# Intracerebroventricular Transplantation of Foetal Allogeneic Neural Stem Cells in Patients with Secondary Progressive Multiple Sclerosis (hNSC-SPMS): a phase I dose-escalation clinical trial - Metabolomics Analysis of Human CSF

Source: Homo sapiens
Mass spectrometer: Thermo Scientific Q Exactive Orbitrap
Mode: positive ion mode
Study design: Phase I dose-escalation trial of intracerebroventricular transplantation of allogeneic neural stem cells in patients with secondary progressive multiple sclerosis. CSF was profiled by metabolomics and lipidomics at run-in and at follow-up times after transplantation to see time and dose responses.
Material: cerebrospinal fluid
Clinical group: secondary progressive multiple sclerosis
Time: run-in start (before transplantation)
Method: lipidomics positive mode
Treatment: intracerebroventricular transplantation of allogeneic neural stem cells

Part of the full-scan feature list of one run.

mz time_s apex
479.186 261 2.8e4
279.123 261 1.6e4
210.102 261 1.1e4
477.189 263 6.1e4
478.281 263 4.8e4
462.294 263 3.9e4
473.290 263 2.5e4
575.105 263 1.9e4
379.130 263 1.8e4
549.235 263 1.4e4
362.104 263 1.3e4
479.320 264 1.4e5
419.262 264 1.3e5
243.119 264 3.3e4
502.236 264 2.7e4
170.173 264 2.7e4
366.975 264 2.4e4
472.132 264 2.2e4
387.180 264 1.8e4
590.426 264 1.2e4
284.972 265 1.4e5
429.240 265 5.5e4
546.956 265 5.5e4
202.969 265 4.8e4
264.148 265 3.1e4
480.927 265 2.4e4
597.011 265 2.2e4
136.940 265 2.2e4
415.152 265 1.9e4
382.950 265 1.8e4
710.961 265 1.7e4
240.103 265 1.6e4
351.002 265 1.5e4
679.014 265 1.5e4
220.139 265 1.5e4
452.395 265 1.4e4
141.139 267 8.0e4
300.946 267 6.3e4
184.170 267 3.3e4
694.987 267 1.8e4
424.363 267 1.6e4
497.154 267 1.6e4
221.160 267 1.3e4
441.176 268 4.0e4
204.117 268 2.7e4
450.249 268 2.1e4
540.447 268 1.2e4
169.170 269 2.0e5
436.234 269 1.2e5
525.189 269 4.0e4
417.132 269 3.3e4
257.168 269 2.7e4
212.037 269 2.2e4
457.199 269 2.2e4
527.186 269 2.0e4
430.244 269 1.8e4
439.188 269 1.6e4
614.484 269 1.6e4
244.191 269 1.5e4
470.091 269 1.4e4
552.208 269 1.4e4
493.101 269 1.3e4
231.068 269 1.3e4
142.123 269 1.2e4
155.154 271 2.5e5
290.082 271 6.0e4
486.276 271 4.4e4
401.232 271 2.3e4
193.007 271 1.7e4
342.178 271 1.7e4
419.128 271 1.6e4
300.168 271 1.6e4
241.216 271 1.4e4
413.232 272 3.1e4
274.274 273 5.8e4
470.135 273 2.8e4
463.163 273 2.4e4
526.282 273 2.3e4
526.191 273 1.6e4
721.414 273 1.4e4
251.128 274 5.6e4
768.411 274 1.5e4
519.236 274 1.3e4
271.051 276 3.8e4
225.209 276 2.1e4
468.265 276 2.1e4
158.154 276 1.6e4
222.100 276 1.4e4
259.097 276 1.1e4
247.051 277 1.6e5
170.154 277 3.2e4
204.020 277 3.0e4
430.259 277 2.9e4
493.166 277 2.0e4
444.151 277 1.9e4
546.400 277 1.3e4
288.253 277 1.2e4
238.105 278 2.8e4
397.142 278 2.1e4
285.118 278 1.5e4
367.377 280 1.2e4
478.192 281 2.6e4
449.273 281 2.3e4
436.145 282 5.2e4
209.201 282 3.9e4
556.442 282 1.5e4
248.051 282 1.4e4
437.139 284 6.9e4
451.120 284 5.7e4
419.226 284 3.8e4
290.269 284 3.7e4
678.364 284 3.3e4
460.128 284 1.8e4
459.187 285 1.2e5
146.154 285 8.0e4
475.165 285 5.6e4
256.184 285 3.6e4
478.138 285 3.5e4
176.023 285 3.2e4
230.248 285 3.2e4
278.128 285 2.7e4
213.056 285 2.5e4
221.045 285 2.0e4
161.066 286 2.2e5
181.029 286 2.1e5
175.064 286 1.9e5
301.045 286 1.8e5
140.002 286 1.8e5
159.033 286 1.7e5
319.055 286 1.6e5
303.078 286 1.6e5
218.070 286 1.5e5
218.107 286 1.5e5
235.122 286 1.4e5
326.094 286 1.4e5
342.071 286 1.3e5
241.086 286 1.3e5
177.080 286 1.2e5
237.137 286 1.1e5
237.101 286 1.0e5
260.154 286 8.9e4
158.049 286 8.4e4
217.111 286 8.4e4
201.097 286 8.3e4
179.077 286 7.5e4
345.100 286 7.3e4
277.169 286 7.1e4
249.254 286 6.6e4
321.080 286 6.5e4
236.073 286 6.4e4
216.091 286 6.2e4
261.155 286 5.6e4
379.075 286 5.5e4
279.184 286 5.4e4
195.054 286 5.1e4
239.126 286 5.0e4
285.066 286 5.0e4
279.112 286 4.9e4
201.109 286 4.9e4
241.123 286 4.9e4
179.048 286 4.8e4
235.238 286 4.8e4
247.114 286 4.4e4
323.077 286 4.2e4
223.121 286 4.1e4
258.138 286 4.1e4
496.340 286 4.0e4
198.080 286 3.8e4
266.145 286 2.9e4
348.099 286 2.6e4
217.012 286 2.0e4
368.425 286 1.9e4
282.123 286 1.7e4
139.988 287 2.8e5
159.019 287 2.8e5
178.050 287 1.8e5
185.082 287 1.6e5
165.051 287 1.5e5
141.984 287 1.4e5
158.012 287 1.3e5
220.028 287 1.2e5
225.108 287 1.2e5
161.014 287 1.1e5
155.996 287 1.1e5
181.015 287 1.0e5
175.985 287 1.0e5
241.036 287 1.0e5
143.055 287 9.2e4
176.983 287 8.4e4
157.975 287 7.8e4
197.022 287 7.8e4
140.986 287 7.7e4
180.045 287 7.6e4
160.017 287 7.3e4
140.996 287 7.2e4
319.018 287 7.2e4
305.110 287 7.0e4
142.035 287 6.3e4
158.973 287 5.5e4
216.053 287 5.4e4
183.010 287 5.1e4
160.007 287 4.7e4
238.061 287 4.5e4
182.022 287 4.3e4
177.981 287 4.3e4
261.181 287 4.1e4
237.064 287 4.1e4
222.005 287 3.0e4
159.970 287 3.0e4
216.028 287 2.8e4
284.331 287 2.3e4
175.001 289 4.5e4
262.888 289 3.3e4
281.952 289 3.1e4
257.933 289 3.0e4
247.167 290 9.5e4
280.954 290 3.9e4
146.165 290 3.2e4
362.958 290 2.5e4
140.105 291 3.1e4
